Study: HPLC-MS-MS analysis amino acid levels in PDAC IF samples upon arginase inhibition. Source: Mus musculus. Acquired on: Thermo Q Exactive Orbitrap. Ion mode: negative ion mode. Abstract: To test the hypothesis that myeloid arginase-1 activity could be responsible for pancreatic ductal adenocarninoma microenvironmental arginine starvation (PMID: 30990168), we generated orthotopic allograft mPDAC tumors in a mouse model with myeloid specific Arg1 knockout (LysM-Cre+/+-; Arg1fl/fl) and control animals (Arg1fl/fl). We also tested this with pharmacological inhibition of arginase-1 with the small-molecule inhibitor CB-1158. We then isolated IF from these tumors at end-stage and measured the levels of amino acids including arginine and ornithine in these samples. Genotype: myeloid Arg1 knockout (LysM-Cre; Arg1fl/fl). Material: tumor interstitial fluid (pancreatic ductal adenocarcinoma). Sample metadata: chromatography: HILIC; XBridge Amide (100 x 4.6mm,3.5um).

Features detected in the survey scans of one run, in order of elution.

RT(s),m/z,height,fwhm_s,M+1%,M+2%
464,134.943,9.5e4,27,-,-
464,223.997,9.0e4,21,-,-
464,135.971,8.4e4,25,-,-
464,227.990,8.3e4,10,-,-
464,238.019,5.5e4,8,-,-
464,306.033,4.6e4,6,-,-
464,244.031,4.2e4,6,-,-
464,253.031,4.1e4,14,-,-
464,191.039,3.8e4,21,-,-
464,229.987,3.6e4,6,-,-
465,153.054,6.3e5,11,-,-
465,156.053,6.0e5,11,-,-
465,367.136,1.5e5,9,-,-
465,211.082,1.3e5,14,-,-
465,172.030,1.3e5,14,-,-
465,248.973,9.6e4,30,-,-
465,296.098,9.1e4,7,-,-
465,340.125,9.0e4,8,-,-
465,328.074,8.8e4,7,-,-
465,89.049,8.8e4,7,-,-
465,206.002,8.0e4,10,-,-
465,346.085,7.7e4,7,-,-
465,124.988,7.3e4,11,-,-
465,322.060,7.2e4,7,-,-
465,340.071,6.0e4,7,-,-
465,227.015,5.1e4,17,-,-
465,184.020,5.0e4,7,-,-
465,127.897,4.9e4,13,-,-
465,88.636,4.5e4,13,-,-
465,206.996,4.0e4,6,-,-
467,133.052,2.9e5,10,-,-
467,236.060,2.3e5,11,-,-
467,72.993,1.6e5,30,-,-
467,159.010,1.3e5,9,-,-
467,306.126,1.1e5,6,-,-
467,241.092,1.1e5,10,-,-
467,174.013,1.0e5,20,-,-
467,249.025,7.9e4,7,-,-
467,300.112,6.6e4,6,-,-
467,267.035,6.1e4,13,-,-
467,250.045,6.0e4,10,-,-
467,227.077,5.5e4,7,-,-
467,197.067,5.5e4,9,-,-
467,312.047,4.7e4,8,-,-
467,154.046,4.7e4,7,-,-
467,132.967,4.5e4,10,-,-
467,293.051,4.3e4,11,-,-
467,158.014,4.1e4,7,-,-
467,243.135,4.1e4,9,-,-
467,166.984,3.5e4,17,-,-
467,154.005,3.4e4,7,-,-
468,176.093,6.8e5,10,7,-
468,280.104,2.7e5,10,-,-
468,125.001,2.0e5,11,-,-
468,211.001,1.9e5,10,-,-
468,338.073,1.7e5,10,-,-
468,144.030,1.3e5,18,-,-
468,126.020,1.1e5,18,-,-
468,155.057,1.1e5,11,-,-
468,100.040,9.2e4,20,-,-
468,188.020,8.4e4,17,-,-
468,225.098,5.0e4,8,-,-
468,138.093,4.0e4,23,-,-
470,349.125,4.1e5,9,15,-
470,89.201,4.1e5,14,-,-
470,92.034,2.3e5,34,-,-
470,132.946,2.2e5,25,-,-
470,98.025,1.8e5,61,-,-
470,128.074,1.4e5,13,-,-
470,192.959,1.3e5,21,-,-
470,162.077,1.1e5,11,-,-
470,152.048,1.1e5,9,-,-
470,161.009,9.3e4,38,-,-
470,104.035,7.6e4,10,-,-
470,145.062,6.9e4,14,-,-
470,234.976,5.0e4,21,-,-
470,94.980,4.5e4,7,-,-
470,213.013,3.4e4,7,-,-
470,218.067,3.3e4,8,-,-
471,210.038,1.6e5,10,-,-
471,124.040,1.5e5,35,-,-
471,160.911,1.4e5,27,-,-
471,257.078,1.4e5,8,-,-
471,185.994,1.3e5,8,-,-
471,164.012,1.3e5,10,-,-
471,319.079,1.2e5,10,-,-
471,223.020,1.1e5,20,-,-
471,201.968,7.7e4,8,-,-
471,202.108,7.7e4,8,-,-
471,127.051,7.5e4,11,-,-
471,238.994,7.4e4,17,-,-
471,299.006,6.8e4,20,-,-
471,317.063,4.5e4,8,-,-
471,116.025,4.3e4,10,-,-
471,203.023,3.8e4,13,-,-
471,218.030,3.1e4,14,-,-
471,145.003,3.1e4,10,-,-
471,254.967,2.9e4,10,-,-
472,187.072,2.0e5,10,-,-
472,129.032,1.6e5,11,-,-
